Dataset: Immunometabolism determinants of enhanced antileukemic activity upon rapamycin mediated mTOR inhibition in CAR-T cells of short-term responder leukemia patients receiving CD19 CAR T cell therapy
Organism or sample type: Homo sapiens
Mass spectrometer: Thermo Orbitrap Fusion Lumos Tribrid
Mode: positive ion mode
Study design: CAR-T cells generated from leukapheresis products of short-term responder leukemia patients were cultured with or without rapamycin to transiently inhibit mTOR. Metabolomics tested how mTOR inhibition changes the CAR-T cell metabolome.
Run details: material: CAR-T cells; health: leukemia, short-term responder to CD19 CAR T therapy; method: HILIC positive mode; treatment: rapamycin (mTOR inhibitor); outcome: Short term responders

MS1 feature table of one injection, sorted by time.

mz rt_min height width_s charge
127.0866 10.96 2.8e5 6 -
87.0916 10.96 2.5e5 6 -
129.1022 10.97 8.7e5 5 -
195.0797 10.97 5.1e5 4 -
148.0427 10.97 5.1e5 6 -
178.2884 10.97 5.0e5 4 -
115.0866 10.97 3.2e5 6 -
81.9204 10.97 2.8e5 4 -
319.1411 10.97 2.7e5 7 -
302.1147 10.98 6.5e5 6 -
279.0594 10.98 5.2e5 6 -
451.1892 10.98 4.8e5 4 -
235.1821 10.98 4.5e5 6 -
243.1300 10.98 3.7e5 5 -
104.0705 10.98 3.3e5 4 -
97.0760 10.98 2.4e5 202 -
242.0987 10.98 2.2e5 5 -
116.0706 10.98 2.1e5 4 -
261.1012 10.99 1.1e6 7 -
235.0736 10.99 9.9e5 8 -
473.1712 10.99 9.7e5 5 -
711.2691 10.99 4.7e5 4 -
629.2266 10.99 4.0e5 6 -
299.0440 10.99 2.9e5 6 -
88.0756 10.99 2.5e5 7 -
83.0604 11.00 1.5e6 20 -
522.1710 11.00 6.5e5 8 -
81.0447 11.00 5.4e5 9 -
781.2484 11.01 4.6e5 3 -
359.1245 11.01 1.9e5 3 -
543.1502 11.02 1.4e6 4 1
803.2310 11.02 2.1e5 2 -
253.1048 11.02 1.7e5 5 -
359.0561 11.02 1.2e5 6 -
625.1534 11.03 1.9e5 3 -
447.0758 11.04 6.9e5 6 1
257.0548 11.04 2.9e5 6 -
529.0788 11.04 1.6e5 5 -
479.1118 11.04 1.6e5 4 -
423.0315 11.04 1.2e5 5 -
128.9534 11.05 3.2e5 3 -
341.0283 11.05 2.2e5 8 -
284.9725 11.05 1.8e5 14 -
202.9693 11.05 1.7e5 14 -
351.0014 11.06 1.0e6 10 -
274.0833 11.06 7.8e5 6 1
433.0044 11.06 4.0e5 9 1
296.0653 11.06 2.9e5 4 -
95.0604 11.06 2.6e5 12 -
173.0785 11.06 2.5e5 44 -
387.0547 11.06 1.4e5 8 -
301.0344 11.06 1.3e5 8 -
81.0447 11.07 5.1e5 2 -
219.0312 11.07 3.9e5 9 -
140.1046 11.07 2.0e5 25 -
426.9877 11.07 1.9e5 16 -
197.0591 11.08 2.4e5 5 -
167.0229 11.08 1.7e5 16 -
323.0624 11.08 1.6e5 9 -
254.9829 11.08 1.2e5 12 -
262.9815 11.09 7.0e5 49 1
344.9845 11.09 5.3e5 23 -
113.1073 11.09 1.6e5 13 -
241.0230 11.09 1.4e5 5 -
292.9599 11.09 1.4e5 12 -
247.0040 11.09 1.3e5 37 -
102.1277 11.10 6.6e5 14 -
128.9535 11.12 4.8e5 4 -
80.1310 11.13 2.1e5 15 -
146.9804 11.15 1.4e6 17 -
208.0750 11.15 4.0e5 5 -
226.9880 11.15 2.2e5 24 -
230.0571 11.15 1.9e5 5 -
252.0390 11.15 1.6e5 4 -
125.1073 11.15 5.8e5 8 -
128.9535 11.15 4.9e5 4 -
264.0971 11.15 4.3e5 5 -
242.1152 11.16 1.2e6 4 1
130.1590 11.16 3.8e5 36 -
324.9215 11.16 1.2e5 30 -
181.0335 11.18 6.9e5 37 1
146.9804 11.20 1.4e6 5 -
244.9541 11.20 2.1e5 24 -
128.9535 11.21 5.2e5 5 -
267.0092 11.21 1.6e5 31 -
242.9728 11.22 1.9e5 33 -
164.0069 11.22 1.3e5 38 -
125.1073 11.23 5.9e5 6 -
721.5057 11.23 1.1e5 40 -
177.0135 11.23 1.1e5 6 -
87.0917 11.24 6.6e5 2 -
106.0862 11.25 4.6e5 8 -
124.0869 11.26 5.1e5 15 -
269.9662 11.26 1.5e5 29 -
267.9680 11.26 1.4e5 35 -
81.0447 11.27 5.2e5 17 1
132.0655 11.27 3.2e5 3 -
222.0909 11.27 2.2e5 4 -
83.0604 11.29 1.3e6 9 -
184.0945 11.29 3.2e5 5 -
106.0862 11.30 5.1e5 7 -
134.0188 11.30 3.5e5 5 -
102.1277 11.31 6.8e5 9 -
154.0587 11.31 5.6e5 2 1
136.0481 11.31 3.4e5 2 -
90.0550 11.31 2.5e5 7 -
154.0587 11.33 1.0e6 3 1
125.1073 11.33 5.9e5 4 -
176.0407 11.34 7.9e5 4 1
146.0925 11.34 4.4e5 5 -
258.0437 11.34 1.8e5 4 -
264.0972 11.36 6.8e5 4 1
128.9535 11.36 4.1e5 7 -
95.0604 11.36 2.2e5 4 -
176.0295 11.36 1.4e5 10 -
225.2075 11.37 9.6e5 41 -
114.1026 11.37 2.5e5 5 -
663.4531 11.37 1.6e5 48 -
145.9856 11.37 1.5e5 109 -
106.0863 11.40 5.3e5 5 -
130.1590 11.40 3.7e5 5 -
125.1073 11.41 6.0e5 9 -
95.0604 11.41 2.4e5 12 -
124.0869 11.43 5.5e5 13 -
191.0462 11.43 1.7e5 6 -
138.0914 11.43 1.3e5 145 -
146.9804 11.44 1.4e6 9 -
169.0642 11.44 2.8e5 6 -
213.0280 11.44 1.6e5 6 -
226.2109 11.44 1.5e5 33 -
433.1160 11.44 1.1e5 4 -
321.0468 11.45 2.8e5 4 -
74.0964 11.48 1.4e6 21 -
102.1277 11.48 6.9e5 7 1
128.9535 11.48 3.5e5 3 -
80.9479 11.49 2.5e5 39 -
130.1590 11.50 3.7e5 10 -
302.9397 11.52 3.0e5 33 -
129.0659 11.54 2.2e5 5 -
117.0659 11.54 1.3e5 9 -
106.0862 11.55 5.9e5 6 -
90.0549 11.55 4.2e5 2 -
120.0655 11.55 2.4e5 12 -
122.0812 11.55 1.9e5 20 -
160.1332 11.56 4.3e5 5 -
104.0706 11.56 3.5e5 5 -
126.1365 11.56 2.7e5 9 -
162.9070 11.56 2.1e5 43 -
107.9668 11.56 1.5e5 46 -
87.0441 11.56 1.2e5 7 -
146.9804 11.57 1.4e6 9 1
125.1073 11.57 6.3e5 8 -
164.0294 11.57 2.9e5 10 -
90.0550 11.58 1.3e6 4 1
124.0869 11.58 5.0e5 9 -
134.0189 11.58 2.9e5 4 -
118.1227 11.59 1.4e6 6 -
118.0862 11.59 5.2e5 4 1
100.1121 11.59 1.2e5 146 -
106.0862 11.60 6.0e5 4 -
139.1230 11.60 2.6e5 84 -
247.0578 11.61 9.7e5 4 1
291.0219 11.61 7.1e5 4 1
269.0398 11.61 6.0e5 4 1
120.0031 11.61 2.9e5 2 -
391.0580 11.62 1.0e6 4 1
118.0863 11.62 6.4e5 4 1
413.0399 11.62 2.8e5 4 -
101.0597 11.62 1.4e5 5 -
98.9842 11.62 1.4e5 4 -
148.0427 11.63 5.2e5 4 -
95.0604 11.63 2.5e5 7 -
125.1073 11.65 5.8e5 2 -
81.0447 11.65 5.1e5 21 1
202.0063 11.65 2.4e5 7 -
120.0032 11.66 1.0e6 5 -
299.0205 11.66 1.3e5 4 -
284.0095 11.67 2.1e5 6 -
90.0549 11.67 2.1e5 11 -
125.1073 11.69 6.4e5 6 -
130.1590 11.69 3.9e5 9 -
164.9300 11.69 3.3e5 43 -
126.1365 11.69 2.7e5 129 -
83.0604 11.70 1.4e6 13 -
255.1010 11.70 8.5e5 5 1
277.0830 11.70 5.0e5 5 1
299.0649 11.70 1.8e5 4 -
274.0922 11.71 1.4e5 4 -
314.0849 11.71 1.3e5 4 -
372.1863 11.71 1.1e5 5 -
74.0964 11.72 1.5e6 12 -
146.9804 11.72 1.3e6 6 -
303.0681 11.72 6.3e5 4 1
325.0500 11.72 3.8e5 4 1
347.0318 11.72 2.5e5 4 -
95.0604 11.73 2.3e5 87 -
102.1277 11.74 7.0e5 17 -
118.1226 11.75 1.4e6 10 -
106.0862 11.75 6.4e5 16 -
236.9983 11.75 6.1e5 33 -
